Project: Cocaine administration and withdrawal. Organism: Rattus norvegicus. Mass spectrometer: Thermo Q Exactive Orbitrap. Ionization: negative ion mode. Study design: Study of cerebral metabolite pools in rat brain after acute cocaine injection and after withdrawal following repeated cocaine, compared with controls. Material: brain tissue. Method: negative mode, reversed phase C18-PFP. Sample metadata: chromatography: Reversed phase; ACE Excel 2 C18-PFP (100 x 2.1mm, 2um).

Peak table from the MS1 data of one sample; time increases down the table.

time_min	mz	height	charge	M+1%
4.29	434.2	9.2e3	-	-
4.30	549.4	3.9e4	1	33
4.30	213.2	8.4e3	-	-
4.30	274.3	8.3e3	-	-
4.31	571.5	6.6e3	1	38
4.31	329.2	6.3e3	-	-
4.32	471.4	1.1e4	1	38
4.32	347.2	6.8e3	-	-
4.32	502.2	6.5e3	-	-
4.32	299.2	6.2e3	-	-
4.32	404.2	6.0e3	-	-
4.33	487.3	8.7e3	1	48
4.34	314.1	9.9e3	1	36
4.34	397.2	8.6e3	1	30
4.35	423.3	2.4e4	1	32
4.35	410.2	1.6e4	-	-
4.35	414.3	1.1e4	-	-
4.35	211.2	7.0e3	-	-
4.35	467.3	6.3e3	-	-
4.36	360.2	6.8e3	1	34
4.36	351.3	1.2e4	1	27
4.36	252.1	9.6e3	-	-
4.36	342.2	7.2e3	-	-
4.37	242.1	1.4e4	-	-
4.37	226.2	1.1e4	-	-
4.38	206.2	1.2e4	-	-
4.39	229.0	2.5e4	1	12
4.40	307.2	3.2e4	1	24
4.40	390.9	1.9e4	-	-
4.40	413.2	1.2e4	-	-
4.40	497.1	6.1e3	1	51
4.40	637.3	5.5e3	-	-
4.41	331.2	2.3e4	1	22
4.42	297.2	1.5e4	1	22
4.42	346.1	1.0e4	-	-
4.43	350.3	6.9e3	-	-
4.43	955.4	2.6e4	-	-
4.43	311.3	9.8e3	-	-
4.43	875.6	7.2e3	-	-
4.45	970.8	1.8e4	-	-
4.45	304.3	1.6e4	1	23
4.45	808.9	9.8e3	-	-
4.45	187.1	5.4e3	-	-
4.46	493.4	2.3e4	-	-
4.46	235.2	2.0e4	-	-
4.46	466.3	1.0e4	-	-
4.46	154.1	9.2e3	-	-
4.46	971.5	6.7e3	1	61
4.46	528.4	6.2e3	-	-
4.47	239.1	7.8e3	-	-
4.47	793.5	5.9e3	1	59
4.47	338.3	5.7e3	-	-
4.48	354.2	7.5e3	-	-
4.50	955.1	2.0e4	-	-
4.50	944.7	7.1e3	-	-
4.51	447.2	5.5e3	1	44
4.52	235.2	3.2e4	-	-
4.52	515.3	2.1e4	1	32
4.52	528.3	1.3e4	1	48
4.52	598.9	1.2e4	1	39
4.52	621.2	8.1e3	1	44
4.52	356.4	7.7e3	-	-
4.52	550.3	7.5e3	-	-
4.52	965.5	6.5e3	-	-
4.52	955.9	8.2e3	-	-
4.53	424.4	1.9e4	-	-
4.53	392.3	9.5e3	-	-
4.53	461.0	5.4e3	-	-
4.54	355.2	2.2e4	-	-
4.54	166.2	1.8e4	-	-
4.54	367.2	9.8e3	-	-
4.54	461.3	7.0e3	-	-
4.55	444.3	3.1e4	1	27
4.55	425.2	1.1e4	-	-
4.55	466.2	6.5e3	-	-
4.55	281.3	6.1e3	-	-
4.55	900.0	5.6e3	-	-
4.55	607.5	8.7e3	1	57
4.55	436.3	8.3e3	1	44
4.55	244.1	7.3e3	-	-
4.56	952.0	2.6e4	-	-
4.56	761.3	1.8e4	-	-
4.56	211.1	1.6e4	-	-
4.56	976.6	5.6e3	-	-
4.57	761.6	1.1e4	-	-
4.57	246.1	1.0e4	-	-
4.57	174.2	7.9e3	1	22
4.58	215.2	8.0e3	-	-
4.58	505.3	7.7e3	1	52
4.59	307.2	1.3e4	1	26
4.59	283.2	1.2e4	1	27
4.59	403.3	1.2e4	-	-
4.59	272.8	7.1e3	-	-
4.60	356.7	1.0e4	-	-
4.60	476.4	6.6e3	-	-
4.62	262.1	1.8e4	-	-
4.62	264.2	9.1e3	-	-
4.62	446.3	8.0e3	-	-
4.62	558.1	7.5e3	-	-
4.63	452.3	1.3e4	1	43
4.63	474.3	9.9e3	1	33
4.63	278.2	8.6e3	-	-
4.63	187.1	5.8e3	-	-
4.63	366.2	7.1e3	-	-
4.63	643.5	6.1e3	-	-
4.64	621.4	2.5e4	1	43
4.64	424.3	1.0e4	-	-
4.64	463.4	9.2e3	-	-
4.64	310.3	6.5e3	-	-
4.65	587.0	2.6e4	-	-
4.65	398.9	1.7e4	-	-
4.65	610.4	9.4e3	-	-
4.65	279.3	9.2e3	-	-
4.65	338.3	7.5e3	1	36
4.65	504.6	7.0e3	-	-
4.65	736.3	5.7e3	-	-
4.65	560.2	5.4e3	-	-
4.66	671.3	7.7e3	1	56
4.66	653.4	7.2e3	-	-
4.66	421.3	6.2e3	-	-
4.66	221.2	5.9e3	-	-
4.66	299.3	2.5e4	1	18
4.66	650.2	6.4e3	-	-
4.66	523.1	5.8e3	-	-
4.66	627.1	5.7e3	-	-
4.67	416.9	3.8e4	1	22
4.67	439.2	2.1e4	-	-
4.67	667.3	1.5e4	1	54
4.67	689.4	1.3e4	1	34
4.67	522.7	1.1e4	1	41
4.67	979.7	1.0e4	-	-
4.67	405.3	6.2e3	-	-
4.67	644.7	5.7e3	-	-
4.68	289.0	6.0e3	-	-
4.69	414.4	9.0e3	-	-
4.69	593.2	6.5e3	-	-
4.69	545.1	5.6e3	-	-
4.69	356.5	9.6e3	-	-
4.69	315.3	7.2e3	-	-
4.71	364.2	3.9e4	1	23
4.71	253.1	9.9e3	-	-
4.71	269.1	6.0e3	-	-
4.71	985.5	5.9e3	-	-
4.72	450.2	5.4e3	-	-
4.73	339.3	2.1e4	1	25
4.73	271.2	1.4e4	-	-
4.73	395.3	6.8e3	-	-
4.73	487.6	6.6e3	-	-
4.74	484.6	5.8e3	-	-
4.74	206.9	5.7e3	-	-
4.75	301.2	9.9e3	1	29
4.76	401.0	8.6e3	-	-
4.76	438.3	5.9e3	-	-
4.77	484.7	6.3e3	-	-
4.78	356.2	2.1e4	-	-
4.78	303.1	2.0e4	1	23
4.78	425.2	1.7e4	1	44
4.78	356.8	1.3e4	-	-
4.79	281.2	9.5e3	-	-
4.80	355.2	5.8e3	-	-
4.80	359.2	3.3e4	1	29
4.80	227.1	1.4e4	-	-
4.80	502.3	8.0e3	-	-
4.80	350.2	7.1e3	-	-
4.80	466.1	6.4e3	-	-
4.81	374.3	3.4e4	1	37
4.81	440.3	9.6e3	1	38
4.81	348.1	8.8e3	-	-
4.81	527.5	6.0e3	-	-
4.82	505.9	2.2e4	1	37
4.82	209.2	8.0e3	-	-
4.82	477.2	7.9e3	-	-
4.82	315.2	7.1e3	-	-
4.82	550.3	5.6e3	-	-
4.83	406.3	1.5e4	1	40
4.83	317.2	1.3e4	1	32
4.83	428.3	7.6e3	-	-
4.83	498.7	6.0e3	-	-
4.83	405.3	1.6e4	-	-
4.84	345.5	3.0e4	-	-
4.84	344.5	2.5e4	-	-
4.84	342.5	1.1e4	-	-
4.84	859.4	8.6e3	-	-
4.84	172.2	5.8e3	-	-
4.85	343.5	1.6e4	-	-
4.85	341.4	7.2e3	-	-
4.85	452.3	6.4e3	-	-
4.85	340.3	6.0e3	-	-
4.85	339.4	5.5e3	-	-
4.86	857.0	3.4e4	1	11
4.87	213.1	3.8e4	1	14
4.87	335.3	2.7e4	1	29
4.87	693.4	2.1e4	1	43
4.87	337.3	1.5e4	1	37
4.87	243.2	1.4e4	-	-
4.87	453.3	1.3e4	1	35
4.87	419.1	1.2e4	-	-
4.87	441.2	1.0e4	-	-
4.87	346.4	8.6e3	-	-
4.87	762.3	9.6e3	-	-
4.87	239.2	8.0e3	-	-
4.87	687.2	5.6e3	-	-
4.88	287.2	2.6e4	1	21
4.88	431.3	8.9e3	-	-
4.88	512.4	5.6e3	-	-
4.88	393.1	5.6e3	-	-
4.89	394.2	3.9e4	1	32
4.89	229.0	1.9e4	1	15
4.89	227.3	1.1e4	-	-
4.89	383.3	1.0e4	-	-
4.89	477.3	9.8e3	-	-
4.89	386.3	7.5e3	-	-
4.89	503.3	7.3e3	-	-
4.89	416.3	7.2e3	-	-
4.89	357.0	9.0e3	-	-
4.89	491.4	7.5e3	-	-
4.89	237.2	6.8e3	-	-
4.89	462.4	6.3e3	-	-
4.89	760.1	6.1e3	-	-
4.90	381.3	3.1e4	1	25
4.90	236.1	2.3e4	-	-
4.90	235.2	1.1e4	-	-
4.90	260.2	9.9e3	-	-
4.90	379.2	7.9e3	-	-
4.90	402.3	7.5e3	-	-
4.90	303.0	6.4e3	-	-
4.90	481.3	5.8e3	-	-
4.90	979.0	5.7e3	-	-
4.91	187.3	2.3e4	-	-
4.91	257.2	1.9e4	-	-
4.91	380.3	1.6e4	-	-
4.91	145.0	1.4e4	-	-
4.91	390.5	9.3e3	-	-
4.91	838.1	8.6e3	-	-
4.91	195.1	8.5e3	-	-
4.91	307.2	8.3e3	-	-
4.91	500.7	6.4e3	-	-
4.91	925.8	6.2e3	-	-
4.91	263.2	5.7e3	-	-
4.91	698.3	5.5e3	-	-
4.91	311.3	2.9e4	-	-
4.91	281.3	1.1e4	-	-
4.91	968.1	6.2e3	-	-
4.92	183.1	1.4e4	-	-
4.92	535.4	1.2e4	-	-
4.92	483.2	1.2e4	1	41
4.92	312.3	1.1e4	-	-
4.92	433.3	1.0e4	1	47
4.93	848.2	1.2e4	-	-
4.93	325.2	1.2e4	-	-
4.93	403.2	7.7e3	-	-
4.93	565.3	7.4e3	-	-
4.93	346.8	7.0e3	-	-
4.94	376.3	3.6e4	1	37
4.94	442.3	6.8e3	-	-
4.94	250.2	1.7e4	-	-
4.94	490.5	1.2e4	-	-
4.94	342.2	7.7e3	-	-
4.94	904.4	6.8e3	-	-
4.95	253.2	1.8e4	-	-
4.95	309.2	1.3e4	1	29
4.95	327.2	1.1e4	-	-
4.95	265.2	1.1e4	-	-
4.95	487.4	7.6e3	-	-
4.96	319.2	2.0e4	-	-
4.96	167.0	9.6e3	-	-
4.96	901.1	8.2e3	1	65
4.96	371.3	5.5e3	-	-
4.97	339.3	2.1e4	-	-
4.97	399.2	1.5e4	-	-
4.97	457.4	7.4e3	-	-
4.97	765.5	7.3e3	-	-
4.97	378.4	6.9e3	-	-
4.98	449.3	1.9e4	1	36
4.98	380.0	1.4e4	-	-
4.98	382.1	1.0e4	-	-
4.98	389.2	8.2e3	-	-
4.98	451.3	8.1e3	-	-
4.98	203.1	7.2e3	-	-
4.98	207.1	6.8e3	-	-
4.98	870.2	6.1e3	-	-
4.98	475.4	1.7e4	-	-
4.98	400.4	1.7e4	-	-
4.98	625.1	9.5e3	1	46
4.98	277.2	9.2e3	-	-
4.98	642.1	7.2e3	-	-
4.98	374.4	6.8e3	-	-
4.98	583.4	6.5e3	-	-
4.98	386.3	6.4e3	-	-
4.98	559.3	6.3e3	-	-
4.99	248.3	2.5e4	-	-
4.99	195.1	2.4e4	-	-
4.99	536.3	1.9e4	-	-
4.99	325.3	1.8e4	1	35
4.99	602.2	1.3e4	-	-
4.99	703.4	8.0e3	-	-
4.99	572.3	7.4e3	-	-
4.99	538.4	6.7e3	-	-
4.99	952.7	6.6e3	-	-
4.99	831.4	5.9e3	-	-
4.99	384.3	5.9e3	-	-
4.99	474.5	5.8e3	-	-
5.00	464.4	3.3e4	1	33
5.00	279.3	2.8e4	-	-
5.00	519.3	2.8e4	1	27
5.00	343.3	1.6e4	-	-
5.00	486.4	1.1e4	-	-
5.00	287.2	8.7e3	-	-
5.00	488.2	7.9e3	-	-
5.00	489.3	6.4e3	-	-
5.00	655.3	5.8e3	-	-
5.00	879.3	5.6e3	-	-
5.01	261.2	5.7e3	-	-
5.01	292.1	3.2e4	-	-
5.01	453.1	2.6e4	1	28
5.01	921.2	2.5e4	1	33
5.01	538.9	2.3e4	1	26
5.01	513.2	1.9e4	-	-
5.01	596.8	1.6e4	1	33
5.01	619.1	1.5e4	-	-
5.01	505.3	1.1e4	-	-
5.01	575.4	1.0e4	1	47
5.01	344.3	9.7e3	-	-
5.01	700.4	9.4e3	-	-
5.01	927.3	9.2e3	-	-
5.01	574.5	8.7e3	-	-
5.01	504.4	8.5e3	-	-
5.01	472.4	8.2e3	-	-
5.01	556.5	7.8e3	-	-
5.01	988.3	7.3e3	-	-
5.01	473.4	7.0e3	-	-
5.01	901.7	6.5e3	-	-
5.01	552.4	6.4e3	-	-
5.01	939.2	6.1e3	-	-
5.01	699.4	5.8e3	-	-
5.01	236.3	5.5e3	-	-
5.01	601.3	5.5e3	-	-
5.01	467.3	5.4e3	-	-
5.02	943.4	3.0e4	1	76
5.02	257.3	2.8e4	1	27
5.02	239.1	2.3e4	-	-
5.02	859.6	1.7e4	1	52
5.02	512.9	1.6e4	-	-
5.02	299.1	1.5e4	-	-
5.02	217.3	1.5e4	-	-
5.02	429.3	1.5e4	-	-
5.02	903.1	1.4e4	-	-
5.02	490.4	1.4e4	-	-
5.02	445.2	1.1e4	-	-
5.02	557.2	9.1e3	-	-
5.02	895.6	8.1e3	-	-
5.02	822.5	7.8e3	-	-
5.02	920.8	7.0e3	-	-
5.02	805.1	7.0e3	-	-
5.02	645.5	6.2e3	-	-
5.02	447.3	3.7e4	1	27
5.02	215.1	2.6e4	-	-
5.02	211.2	2.1e4	-	-
5.02	313.3	2.0e4	-	-
5.02	532.3	9.6e3	-	-
5.02	808.5	9.3e3	-	-
5.02	446.5	8.3e3	-	-
5.02	321.2	6.0e3	-	-
5.02	368.3	5.9e3	-	-
5.02	984.8	5.8e3	-	-
5.02	833.1	5.7e3	-	-
5.02	685.2	5.5e3	-	-
5.03	227.1	3.7e4	1	20
5.03	271.2	2.9e4	-	-
5.03	285.0	2.6e4	-	-
5.03	195.0	2.3e4	-	-
5.03	995.7	2.1e4	-	-
5.03	449.2	2.1e4	1	34
5.03	300.1	9.1e3	-	-
5.03	966.5	5.9e3	-	-
5.03	653.1	5.6e3	-	-
5.03	286.4	5.6e3	-	-
5.03	898.8	5.5e3	-	-
5.03	977.9	5.4e3	-	-
5.04	235.2	2.4e4	-	-
5.04	341.3	1.9e4	-	-
5.04	440.4	8.8e3	-	-
5.04	272.8	8.7e3	-	-
5.04	847.3	8.1e3	-	-
5.04	539.4	6.8e3	-	-
5.04	511.4	6.8e3	-	-
5.04	302.5	5.7e3	-	-
5.04	730.3	5.6e3	-	-
5.05	607.3	2.3e4	1	43
5.05	335.2	1.4e4	-	-
5.05	289.0	1.1e4	-	-
5.05	476.4	8.0e3	-	-
5.05	336.3	6.3e3	-	-
5.05	716.8	6.1e3	-	-
5.05	508.4	6.0e3	-	-
5.05	827.1	5.5e3	-	-
5.05	664.4	5.4e3	-	-
5.06	358.1	1.0e4	-	-
5.06	999.0	8.3e3	-	-
5.06	349.2	6.9e3	-	-
